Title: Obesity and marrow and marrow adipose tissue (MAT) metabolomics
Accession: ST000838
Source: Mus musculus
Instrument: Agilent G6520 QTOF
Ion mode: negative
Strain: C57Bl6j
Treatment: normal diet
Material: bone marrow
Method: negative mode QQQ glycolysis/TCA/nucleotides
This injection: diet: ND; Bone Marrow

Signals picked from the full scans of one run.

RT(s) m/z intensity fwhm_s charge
439 652.527 1.8e3 46 -
439 588.578 1.6e3 63 -
439 629.662 1.4e3 51 -
439 886.507 1.1e3 18 -
439 1127.529 1.1e3 51 -
439 269.980 1.1e3 9 -
440 212.841 4.2e3 77 -
440 885.364 3.0e3 53 -
441 566.586 4.4e3 71 -
441 998.286 3.4e3 64 -
441 799.422 1.7e3 69 -
441 804.413 1.4e3 57 -
442 556.601 4.6e3 69 -
442 1091.221 1.5e3 59 -
442 1144.847 1.0e3 8 -
443 450.668 1.3e3 67 -
444 675.516 3.2e3 67 -
444 624.546 2.8e3 70 -
444 791.440 2.0e3 68 -
444 892.501 1.4e3 62 -
444 1066.904 1.1e3 52 -
444 482.796 1.1e3 44 -
445 74.026 3.1e3 108 -
445 915.342 2.1e3 69 -
445 623.547 1.1e3 65 -
446 1113.218 1.4e3 28 -
447 189.028 3.0e3 10 -
448 890.504 1.7e3 62 -
449 520.272 2.8e3 34 -
449 496.272 2.4e3 42 1
451 538.758 1.3e3 60 -
453 802.417 2.5e3 71 -
453 274.794 2.2e3 74 -
453 714.633 1.2e3 50 -
454 1106.214 1.1e3 22 -
457 647.628 1.0e3 9 -
458 278.119 1.5e3 30 -
459 769.449 1.7e3 10 -
459 329.096 1.2e3 18 -
460 154.882 4.9e3 77 -
460 249.037 3.6e3 73 -
460 210.932 1.3e3 44 -
461 129.039 1.6e3 79 -
462 114.022 3.5e3 45 -
462 208.936 2.9e3 30 -
462 272.003 1.8e3 6 -
462 480.798 1.2e3 54 -
462 248.047 1.2e3 43 -
462 330.928 1.1e3 10 -
464 232.927 1.8e3 17 -
464 312.911 1.2e3 19 -
465 155.065 3.1e3 43 -
465 258.924 1.9e3 17 -
465 198.956 1.8e3 54 -
465 210.935 1.6e3 15 -
465 172.959 1.5e3 21 -
467 292.131 1.0e3 4 -
468 221.093 2.1e3 14 -
468 251.106 1.9e3 28 -
469 217.120 4.6e3 9 -
469 173.094 2.6e3 11 -
469 309.085 2.2e3 5 -
469 302.117 2.2e3 7 -
469 592.367 2.1e3 8 2
469 261.059 1.9e3 45 -
469 269.982 1.9e3 27 -
469 116.036 1.6e3 8 -
469 544.303 1.3e3 8 -
469 135.037 1.2e3 21 -
470 160.063 4.6e3 6 -
470 838.403 3.8e3 8 1
470 244.131 3.1e3 8 -
470 350.111 2.8e3 19 -
470 203.103 2.6e3 6 -
470 202.053 2.5e3 5 -
470 468.109 2.3e3 18 -
470 593.376 2.1e3 8 2
470 254.080 2.0e3 4 -
470 358.001 1.9e3 7 -
470 267.149 1.4e3 7 -
470 437.078 1.4e3 16 -
470 540.755 1.3e3 22 -
470 159.079 1.1e3 20 -
470 596.717 1.1e3 49 -
471 212.023 4.9e3 8 -
471 115.023 2.4e3 5 -
471 88.041 1.9e3 6 -
471 276.066 1.9e3 4 -
471 174.019 1.7e3 5 -
471 230.117 1.3e3 6 -
471 146.077 1.1e3 4 -
472 250.837 3.1e3 4 -
472 248.840 3.1e3 4 -
472 226.925 2.5e3 5 -
472 89.026 2.4e3 7 -
472 316.809 2.1e3 5 -
472 119.037 1.8e3 19 -
472 142.997 1.0e3 9 -
473 193.010 3.8e3 5 -
473 256.853 3.4e3 13 -
473 258.850 3.0e3 13 -
473 334.085 2.7e3 4 -
473 655.344 2.1e3 8 -
473 280.980 2.0e3 6 -
473 111.008 1.6e3 5 -
474 185.014 4.9e3 10 -
474 420.778 1.4e3 10 -
474 568.732 1.2e3 7 -
475 418.069 2.4e3 11 -
476 152.997 4.8e3 14 -
476 185.997 3.2e3 10 -
476 150.018 2.6e3 7 -
476 576.749 2.1e3 6 -
476 364.815 1.9e3 32 -
476 176.046 1.9e3 19 -
476 296.846 1.6e3 31 -
476 470.108 1.4e3 39 -
476 149.045 1.3e3 10 -
477 282.894 1.7e3 121 -
477 282.257 1.1e3 6 -
477 210.040 1.1e3 7 -
478 146.047 2.5e3 41 -
478 412.818 2.1e3 11 -
478 528.740 1.6e3 56 -
478 420.070 1.6e3 15 -
478 624.745 1.5e3 7 -
478 614.756 1.5e3 7 -
478 740.674 1.4e3 14 -
478 940.651 1.3e3 7 -
478 1002.610 1.1e3 4 -
478 272.011 1.0e3 10 -
479 518.790 1.9e3 11 -
479 558.778 1.4e3 8 -
479 494.818 1.2e3 8 -
479 674.709 1.1e3 7 -
479 576.907 1.0e3 23 -
480 932.633 1.7e3 13 -
480 484.888 1.6e3 8 -
480 720.728 1.5e3 7 -
480 738.677 1.5e3 9 -
480 616.741 1.5e3 7 -
480 173.008 1.4e3 6 -
480 1106.577 1.4e3 5 -
480 828.667 1.1e3 9 -
480 1060.560 1.1e3 6 -
480 606.782 1.1e3 10 -
481 402.974 1.9e3 19 -
481 330.903 1.6e3 9 -
481 682.711 1.5e3 6 -
481 670.760 1.4e3 7 -
481 508.854 1.4e3 7 -
481 462.258 1.2e3 24 -
481 461.252 1.2e3 20 -
481 948.610 1.1e3 5 -
481 902.627 1.1e3 11 -
482 576.745 1.9e3 42 -
482 452.814 1.8e3 16 -
482 786.686 1.8e3 14 -
482 364.896 1.6e3 32 -
482 1152.567 1.6e3 10 -
482 930.673 1.5e3 6 -
482 864.707 1.4e3 11 -
482 904.606 1.2e3 17 -
482 526.903 1.2e3 8 -
483 574.817 1.6e3 34 -
483 942.637 1.5e3 6 -
483 674.697 1.3e3 17 -
483 1056.571 1.2e3 10 -
484 402.892 2.2e3 43 -
484 812.690 1.3e3 15 -
484 810.705 1.2e3 9 -
484 896.637 1.2e3 19 -
484 847.638 1.1e3 10 -
484 878.656 1.1e3 8 -
485 758.745 1.8e3 15 -
485 550.948 1.6e3 13 -
485 404.888 1.3e3 64 -
485 812.673 1.2e3 11 -
485 845.645 1.2e3 22 -
485 542.834 1.1e3 10 -
485 900.620 1.1e3 23 -
486 198.970 1.7e3 95 -
486 838.663 1.4e3 49 -
486 508.850 1.4e3 6 -
486 556.849 1.4e3 8 -
486 1082.575 1.3e3 79 -
486 510.935 1.2e3 12 -
486 870.641 1.2e3 11 -
486 680.786 1.1e3 7 -
486 534.822 1.1e3 13 -
487 532.890 2.0e3 13 -
487 484.897 1.6e3 39 -
487 198.974 1.4e3 15 -
487 924.638 1.3e3 30 -
487 787.676 1.2e3 8 -
487 486.892 1.1e3 18 -
487 1024.605 1.1e3 6 -
487 1012.580 1.1e3 12 -
487 1050.590 1.1e3 12 -
488 320.973 3.3e3 105 -
488 768.716 2.1e3 18 -
488 550.866 1.4e3 9 -
488 329.985 1.3e3 8 -
488 119.035 1.3e3 47 -
488 936.642 1.1e3 11 -
488 729.716 1.1e3 36 -
488 992.599 1.1e3 34 -
488 919.638 1.0e3 20 -
488 972.606 1.0e3 15 -
489 532.902 2.1e3 7 -
489 322.890 1.5e3 16 -
489 759.691 1.3e3 13 -
489 436.868 1.3e3 15 -
489 886.643 1.3e3 40 -
489 869.648 1.3e3 16 -
489 1166.531 1.3e3 20 -
489 943.629 1.3e3 36 -
489 500.818 1.2e3 14 -
490 840.656 1.6e3 30 -
490 1038.602 1.3e3 16 -
490 514.798 1.3e3 90 -
490 919.626 1.2e3 15 -
490 831.682 1.1e3 25 -
491 846.637 2.2e3 96 -
491 469.025 1.9e3 18 -
491 946.638 1.4e3 12 -
491 994.617 1.3e3 19 -
491 865.656 1.3e3 88 -
491 811.680 1.3e3 11 -
491 732.693 1.1e3 25 -
491 353.952 1.1e3 13 -
491 668.774 1.1e3 5 -
491 780.694 1.1e3 8 -
492 426.856 2.3e3 136 -
492 892.649 2.0e3 101 -
492 670.762 1.9e3 7 -
492 950.607 1.7e3 46 -
492 722.709 1.7e3 35 -
492 522.864 1.6e3 16 -
492 494.906 1.6e3 35 -
492 1010.577 1.3e3 40 -
492 296.927 1.3e3 33 -
492 738.689 1.2e3 15 -
492 640.791 1.2e3 8 -
492 928.610 1.1e3 31 -
492 871.637 1.1e3 35 -
492 180.068 1.1e3 46 -
492 1052.593 1.1e3 14 -
492 868.668 1.0e3 27 -
492 1042.600 1.0e3 22 -
493 516.864 3.3e3 100 -
493 598.789 2.1e3 113 -
493 452.893 1.5e3 83 -
493 322.970 1.4e3 53 -
493 1101.568 1.1e3 9 1
494 508.939 3.0e3 86 -
494 622.821 1.7e3 20 -
494 388.859 1.6e3 141 -
494 982.631 1.6e3 82 -
494 752.748 1.5e3 27 -
494 329.989 1.5e3 53 -
494 484.974 1.3e3 25 -
494 988.652 1.3e3 23 -
494 918.648 1.3e3 23 -
494 920.623 1.1e3 7 1
494 1110.571 1.0e3 7 -
495 662.749 2.4e3 22 -
495 388.941 2.1e3 88 -
495 952.602 2.0e3 115 -
495 614.985 1.6e3 71 -
495 616.747 1.5e3 5 -
495 606.790 1.4e3 11 -
495 518.860 1.3e3 30 -
495 890.640 1.2e3 25 -
495 861.661 1.1e3 13 -
495 792.748 1.1e3 5 -
496 518.784 2.2e3 39 -
496 740.674 1.4e3 17 -
496 1096.575 1.2e3 96 -
496 976.616 1.2e3 20 -
496 1078.570 1.1e3 18 -
496 446.817 1.1e3 138 -
496 1163.544 1.0e3 16 -
497 728.729 2.6e3 8 -
497 788.676 2.2e3 35 -
497 224.935 2.2e3 105 -
497 320.891 2.1e3 134 -
497 942.645 1.8e3 12 -
497 1164.531 1.7e3 87 -
497 580.906 1.4e3 28 -
497 999.610 1.4e3 68 -
497 510.933 1.3e3 12 -
497 808.682 1.1e3 28 -
497 913.643 1.1e3 23 -
497 889.652 1.1e3 22 -
498 426.936 4.1e3 101 -
498 280.897 2.7e3 216 -
498 574.909 2.3e3 78 -
498 532.898 2.2e3 22 -
498 564.870 2.1e3 80 -
498 614.745 1.6e3 30 -
498 322.888 1.5e3 55 -
498 844.639 1.5e3 23 -
498 996.612 1.5e3 45 -
498 896.637 1.4e3 33 -
498 510.851 1.3e3 27 -
498 1134.601 1.3e3 10 -
498 948.609 1.3e3 35 -
498 1024.621 1.1e3 14 -
498 1081.584 1.1e3 16 -
498 182.923 1.1e3 13 -
499 468.946 3.6e3 74 -
499 386.862 2.6e3 140 -
499 468.861 2.5e3 108 -
499 362.981 2.1e3 56 -
499 280.977 2.0e3 28 -
499 469.028 1.9e3 48 -
499 876.664 1.6e3 37 -
499 828.672 1.5e3 27 -
499 1020.598 1.3e3 22 -
499 606.780 1.2e3 6 -
499 1108.559 1.2e3 22 -
499 947.620 1.2e3 24 -
499 914.637 1.1e3 38 -
499 1042.613 1.1e3 8 -
499 817.667 1.1e3 12 -
499 632.707 1.1e3 23 -
499 871.650 1.1e3 7 -
499 444.984 1.1e3 7 -
500 387.026 4.3e3 86 -
500 492.908 4.2e3 88 -
500 450.897 3.8e3 105 -
500 142.021 3.7e3 117 -
500 680.712 1.7e3 29 -
500 1002.598 1.5e3 102 -
500 1050.594 1.4e3 16 1
500 810.700 1.3e3 13 -
500 1056.584 1.2e3 19 1
500 814.665 1.2e3 54 -
500 738.670 1.1e3 6 -
500 500.825 1.1e3 30 -
501 492.991 4.8e3 83 -
501 532.984 4.3e3 81 -
501 362.899 2.0e3 118 -
501 346.930 1.9e3 121 -
501 509.024 1.7e3 33 -
501 227.203 1.6e3 125 -
501 893.646 1.3e3 66 -
501 1136.571 1.3e3 80 -
501 680.861 1.2e3 28 -
501 704.832 1.2e3 19 -
501 672.748 1.2e3 16 -
501 704.751 1.1e3 22 -
501 886.656 1.1e3 12 -
501 996.596 1.1e3 9 1
501 1102.576 1.1e3 10 -
502 306.938 2.6e3 106 -
502 556.856 1.7e3 38 -
502 812.676 1.6e3 13 -
502 832.679 1.2e3 25 -
502 760.685 1.1e3 25 -
502 790.665 1.1e3 10 -
502 1023.607 1.1e3 10 -
503 223.021 4.6e3 116 -
503 646.794 2.3e3 86 -
503 942.632 2.1e3 10 -
503 550.948 1.8e3 62 -
503 1156.543 1.7e3 59 -
503 470.857 1.5e3 35 -
503 787.684 1.2e3 22 -
503 840.751 1.2e3 17 -
503 995.612 1.0e3 47 -
504 427.018 3.6e3 83 -
504 770.709 1.8e3 33 -
504 670.834 1.3e3 21 -
504 899.622 1.2e3 67 -
504 1052.585 1.1e3 10 -
504 1158.531 1.1e3 33 -
504 975.607 1.1e3 5 -
505 894.638 2.6e3 100 -
505 264.928 1.9e3 134 -
505 460.829 1.7e3 37 -
505 508.852 1.7e3 103 -
505 436.867 1.5e3 13 -
505 646.875 1.3e3 49 -
505 944.614 1.3e3 32 -
505 247.985 1.2e3 31 -
505 614.811 1.1e3 9 -
505 875.637 1.1e3 20 -
505 1064.590 1.1e3 14 -
506 598.954 2.6e3 73 -
506 574.992 2.4e3 75 -
506 509.021 2.0e3 43 -
506 622.822 1.8e3 10 -
506 932.658 1.5e3 7 -
506 198.974 1.5e3 12 -
506 1040.595 1.4e3 51 -
506 888.649 1.3e3 60 -
506 510.855 1.3e3 22 -
506 1042.597 1.2e3 9 -
